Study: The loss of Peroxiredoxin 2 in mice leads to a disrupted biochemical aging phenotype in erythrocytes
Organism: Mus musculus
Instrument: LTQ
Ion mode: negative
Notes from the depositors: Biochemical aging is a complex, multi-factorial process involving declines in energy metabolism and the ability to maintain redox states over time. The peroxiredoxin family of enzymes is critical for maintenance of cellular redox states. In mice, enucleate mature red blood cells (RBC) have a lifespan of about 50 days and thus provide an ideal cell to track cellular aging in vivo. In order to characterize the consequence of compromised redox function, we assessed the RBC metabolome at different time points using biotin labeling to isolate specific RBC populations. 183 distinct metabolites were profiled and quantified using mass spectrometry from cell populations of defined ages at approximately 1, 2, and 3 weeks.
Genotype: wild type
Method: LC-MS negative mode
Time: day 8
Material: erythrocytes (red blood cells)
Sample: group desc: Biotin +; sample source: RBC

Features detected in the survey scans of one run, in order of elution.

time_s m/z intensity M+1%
162 417.2 2.0e3 -
162 237.1 1.5e3 -
162 333.5 1.4e3 -
162 156.4 2.0e3 -
163 187.1 6.5e3 -
163 268.5 1.2e3 -
163 142.2 1.1e3 -
163 367.1 2.0e3 -
164 368.1 9.7e2 -
164 250.9 3.1e3 -
164 206.2 1.6e3 -
164 366.3 9.7e2 -
165 364.2 1.7e3 -
165 222.2 1.4e3 -
165 238.1 4.0e3 -
165 144.3 2.9e3 -
165 203.0 2.7e3 -
165 440.5 1.6e3 -
165 246.9 1.4e3 -
165 373.0 1.1e3 -
165 279.4 1.0e3 -
165 314.9 9.6e2 -
166 460.1 1.8e3 -
166 374.6 1.1e3 -
167 334.6 1.9e3 -
167 188.1 1.4e3 -
167 373.6 1.1e3 -
167 178.1 1.2e4 -
167 177.1 4.4e3 -
168 330.6 1.5e3 -
168 392.6 9.5e2 -
168 191.1 3.0e3 -
168 372.6 1.0e3 -
168 228.8 7.1e3 -
168 306.2 9.7e2 -
169 328.6 1.4e3 -
169 272.9 1.3e3 -
169 413.3 5.4e3 28
169 515.4 3.3e3 36
169 435.3 1.4e3 -
169 412.3 1.3e3 -
169 363.2 1.2e3 -
170 558.9 4.2e3 42
170 250.6 3.1e3 -
170 216.3 1.1e3 -
170 561.0 2.5e3 25
170 279.2 2.0e3 -
170 581.0 1.3e3 34
171 286.5 1.1e3 -
171 250.2 1.2e3 -
171 418.2 1.1e3 -
173 316.4 2.2e3 -
173 365.4 1.9e3 -
173 270.1 5.1e3 -
173 641.9 3.1e3 54
173 217.0 2.1e3 -
173 295.9 2.1e3 -
173 271.2 2.1e3 -
173 470.8 1.6e3 31
173 329.4 1.5e3 -
173 273.2 1.1e3 -
173 315.4 1.0e3 -
173 258.4 1.3e4 -
173 284.2 5.0e3 -
173 223.0 4.0e3 -
173 233.4 3.1e3 -
173 285.0 2.8e3 -
173 297.3 2.7e3 -
173 468.4 2.4e3 -
174 245.9 1.1e4 20
174 245.0 1.1e4 -
174 419.1 1.1e4 40
174 236.0 8.3e3 21
174 234.0 8.1e3 -
174 421.1 6.9e3 28
174 257.3 6.3e3 -
174 243.1 5.6e3 -
174 494.7 2.8e3 -
174 496.9 2.4e3 -
174 820.9 2.3e3 59
174 220.1 1.9e3 -
174 296.5 1.8e3 -
174 264.1 1.6e3 -
174 272.1 1.5e3 -
174 321.4 1.5e3 -
174 196.0 1.4e3 -
174 224.1 1.4e3 -
174 643.9 1.3e3 -
174 366.4 1.1e3 -
174 204.3 1.1e3 -
174 620.2 1.0e3 -
174 639.9 3.7e3 26
174 235.1 2.3e3 -
174 385.1 1.9e3 -
174 218.0 1.5e3 -
174 160.2 1.5e3 -
174 298.1 1.2e3 -
174 819.0 9.9e2 -
175 156.1 1.5e3 -
175 378.1 1.0e3 -
